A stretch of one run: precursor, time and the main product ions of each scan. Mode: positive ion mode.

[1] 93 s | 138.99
{115.970, 100} {121.028, 11} {121.101, 5} {111.081, 4} {121.065, 3} {114.971, 3}

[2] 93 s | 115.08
{115.076, 100} {115.095, 99} {114.971, 82} {115.054, 8}

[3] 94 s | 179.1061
{133.101, 100} {179.106, 50} {151.075, 47} {119.086, 46} {161.096, 40} {155.975, 25} {137.986, 22} {105.070, 19} {137.060, 17} {137.096, 10} {151.112, 9} {123.081, 8} {107.086, 7} {161.059, 7} {147.044, 7} {133.065, 7} {121.065, 6} {139.982, 6} {105.034, 5} {109.065, 5} {151.018, 5} {177.212, 4} {141.997, 4} {123.044, 4}

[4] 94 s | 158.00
{125.003, 100} {106.992, 83} {111.968, 7} {102.092, 3} {158.003, 3}

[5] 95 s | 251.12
{177.022, 100} {195.033, 56} {223.027, 21} {241.038, 13} {222.903, 4} {152.047, 4} {224.899, 3} {129.103, 3} {180.101, 3} {107.085, 2} {206.983, 2} {136.951, 2} {159.012, 2}

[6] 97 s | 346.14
{346.137, 100} {316.126, 28} {259.105, 12} {187.144, 3} {146.117, 2} {173.092, 1} {316.163, 1} {300.034, 1} {155.081, 1} {181.992, 1} {129.101, 1} {110.072, 1} {134.089, 1}

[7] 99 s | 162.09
{138.986, 100} {162.091, 27} {115.970, 25} {117.070, 3} {145.065, 3} {137.987, 3}

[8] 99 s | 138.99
{115.970, 100} {121.029, 12} {111.081, 5} {121.101, 5} {121.065, 3} {114.971, 3}

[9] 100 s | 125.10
{125.096, 100} {107.086, 92} {105.070, 3} {100.017, 2} {102.022, 2}

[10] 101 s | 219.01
{201.002, 100} {195.943, 33} {219.013, 24} {116.966, 20} {194.943, 8} {202.982, 8} {204.997, 7} {192.997, 4} {177.932, 4} {203.142, 4}

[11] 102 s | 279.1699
{120.081, 100} {149.023, 61} {166.086, 4} {132.102, 3} {103.055, 3}

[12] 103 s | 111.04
{111.081, 100} {111.044, 30}

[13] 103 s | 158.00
{125.003, 100} {106.992, 82} {158.003, 6} {111.969, 4} {102.092, 3}

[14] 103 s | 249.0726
{161.096, 100} {249.074, 42} {150.067, 28} {226.037, 13} {203.019, 10} {231.049, 9} {231.138, 9} {225.900, 8} {181.085, 6} {231.099, 6} {133.064, 6} {114.127, 6}

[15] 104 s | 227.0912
{181.049, 100} {155.070, 72} {140.047, 42} {209.081, 30} {123.044, 11} {227.091, 10} {121.101, 7} {209.114, 5} {121.029, 4} {181.085, 4} {165.054, 4} {167.033, 3} {191.106, 3} {171.065, 3} {173.081, 3} {179.070, 3} {216.910, 3} {163.112, 3} {149.096, 3}

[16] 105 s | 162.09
{138.986, 100} {162.091, 36} {115.970, 23} {145.065, 6} {117.070, 5}

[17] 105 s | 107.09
{105.070, 100} {105.045, 5}

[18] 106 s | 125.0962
{125.096, 100} {107.086, 96} {105.070, 9} {109.065, 7} {107.049, 2}

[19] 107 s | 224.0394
{201.023, 100} {224.039, 85} {155.974, 16} {116.966, 15} {139.982, 12} {183.013, 10} {177.956, 9} {200.972, 8} {200.918, 6} {218.928, 3} {156.982, 3} {162.091, 2} {153.958, 2}

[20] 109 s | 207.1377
{149.096, 100} {207.138, 80} {123.080, 53} {189.127, 24} {119.086, 21} {107.086, 21} {161.132, 20} {165.127, 19} {147.117, 16} {121.101, 14} {105.070, 11} {135.117, 9} {161.096, 8} {155.977, 8} {147.081, 7} {113.060, 6} {151.148, 6} {196.904, 6} {109.065, 6} {137.096, 6} {133.101, 6} {171.117, 5} {183.972, 5} {131.085, 3} {165.091, 3} {163.111, 3} {161.012, 3} {189.091, 3} {123.117, 3} {109.101, 3} {139.982, 2} {135.081, 2} {145.101, 2} {151.075, 2} {161.059, 2} {179.143, 2}

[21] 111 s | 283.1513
{283.151, 100} {265.141, 27} {120.081, 1} {247.131, 1}

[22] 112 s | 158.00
{125.003, 100} {106.992, 87} {158.003, 4} {111.969, 3}

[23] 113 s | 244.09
{220.992, 100} {244.094, 82} {105.034, 75} {139.982, 9} {116.966, 9} {194.943, 8} {220.958, 7} {202.981, 4} {208.140, 4} {167.106, 4} {150.099, 3} {149.095, 3} {185.921, 2} {209.828, 2} {237.966, 2} {148.061, 2}

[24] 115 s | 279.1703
{120.081, 100} {149.023, 40} {166.086, 17} {279.169, 2} {103.055, 2} {132.102, 2}

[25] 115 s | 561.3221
{187.144, 100} {215.139, 63} {216.098, 36} {217.082, 32} {228.134, 21} {234.108, 15} {329.182, 13} {183.113, 7} {330.166, 7} {211.108, 6} {312.155, 5} {130.050, 5} {199.071, 5} {162.022, 3} {179.048, 2} {200.139, 2} {328.223, 2} {120.066, 2} {143.117, 2} {129.102, 2}

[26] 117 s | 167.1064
{107.086, 100} {167.106, 88} {149.096, 82} {121.101, 49} {109.065, 45} {143.975, 19} {149.023, 17} {125.096, 16} {123.081, 14} {131.086, 13} {115.970, 12} {138.986, 12} {102.971, 12} {149.060, 11} {121.065, 9} {105.034, 8} {105.070, 8} {121.084, 7} {139.111, 7} {149.132, 7} {125.059, 6} {143.965, 6} {143.996, 5} {125.986, 4} {139.075, 3} {123.117, 2} {140.982, 2} {116.966, 2} {111.081, 2} {118.964, 2}

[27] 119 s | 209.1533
{123.081, 100} {209.153, 85} {151.112, 79} {133.101, 71} {149.096, 53} {121.101, 48} {139.112, 45} {107.086, 43} {191.143, 40} {173.132, 40} {131.086, 39} {109.065, 37} {191.105, 37} {151.075, 35} {119.086, 32} {163.111, 31} {149.132, 30} {163.147, 29} {105.070, 25} {123.117, 24} {149.059, 23} {153.090, 22} {145.100, 22} {125.096, 21} {109.101, 20} {135.080, 19} {135.116, 17} {203.938, 16} {163.075, 15} {121.064, 15} {111.081, 8} {191.070, 7} {127.074, 7} {167.106, 7} {139.075, 6} {125.060, 5}

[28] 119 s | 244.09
{220.992, 100} {105.034, 64} {194.943, 10} {116.966, 6} {208.141, 6} {220.959, 6} {183.101, 6} {202.981, 6} {129.102, 5} {167.106, 5} {139.982, 5} {198.113, 4} {149.095, 3}

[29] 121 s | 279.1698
{120.081, 100} {149.023, 30} {166.086, 11} {132.102, 3} {103.055, 2}

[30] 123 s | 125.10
{125.096, 100} {107.086, 35} {105.070, 2} {109.065, 2} {107.049, 1}

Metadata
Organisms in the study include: Homo sapiens, Felis catus
MS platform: qExactive
Method: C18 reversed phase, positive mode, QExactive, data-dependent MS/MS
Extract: 70% methanol swab extract
Data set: Fermentation Festival Samples GNPS
Tags: Fermentation
MassIVE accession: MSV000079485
